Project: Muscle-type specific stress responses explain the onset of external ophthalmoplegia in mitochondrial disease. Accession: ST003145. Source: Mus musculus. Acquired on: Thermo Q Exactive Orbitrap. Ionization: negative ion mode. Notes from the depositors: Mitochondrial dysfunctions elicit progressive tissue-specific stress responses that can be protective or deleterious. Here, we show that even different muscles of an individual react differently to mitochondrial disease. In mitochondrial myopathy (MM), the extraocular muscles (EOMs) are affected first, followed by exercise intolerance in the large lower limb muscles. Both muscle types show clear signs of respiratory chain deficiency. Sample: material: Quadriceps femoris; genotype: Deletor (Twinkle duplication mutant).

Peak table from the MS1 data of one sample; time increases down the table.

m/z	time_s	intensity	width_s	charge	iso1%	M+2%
274.081	453	2.1e5	9	-	-	-
236.994	454	5.0e5	16	-	-	-
80.012	457	7.8e5	22	-	-	-
139.976	459	3.7e6	22	-	-	-
222.098	459	1.1e6	18	-	-	-
200.942	459	3.9e5	42	-	-	-
61.988	460	3.9e6	5	-	-	-
61.005	460	1.6e6	11	-	-	-
163.061	461	2.6e6	14	1	9	-
71.014	461	7.8e5	30	-	-	-
60.021	461	4.2e5	26	-	-	-
139.976	466	5.0e6	9	-	-	-
115.004	466	3.2e6	20	-	-	-
143.108	466	4.2e5	39	-	-	-
171.066	466	4.1e5	12	-	-	-
182.932	467	1.1e6	60	-	-	-
60.011	467	5.1e5	8	-	-	-
173.008	468	7.4e5	11	-	-	-
280.034	468	3.2e5	11	-	-	-
60.008	470	1.6e6	7	-	-	-
152.023	470	4.0e5	9	-	-	-
115.040	470	2.8e5	8	-	-	-
61.006	471	7.6e6	5	-	-	-
228.975	471	4.3e5	11	-	-	-
288.939	471	4.3e5	6	-	-	-
242.078	472	2.3e6	13	1	16	-
188.982	472	1.7e6	11	-	-	-
250.982	472	7.3e5	13	-	-	-
244.948	472	5.6e5	14	-	-	-
101.025	472	3.1e5	9	-	-	-
152.996	473	1.4e6	9	-	-	-
96.970	474	4.1e5	46	-	-	-
116.960	475	6.3e6	7	-	-	-
139.976	475	6.2e6	7	-	-	-
102.057	475	4.9e5	14	-	-	-
220.887	479	1.5e6	56	-	-	-
187.098	480	1.6e6	13	-	-	-
60.988	481	2.2e6	11	-	-	-
93.046	481	5.8e5	12	-	-	-
243.062	484	5.9e5	13	-	-	-
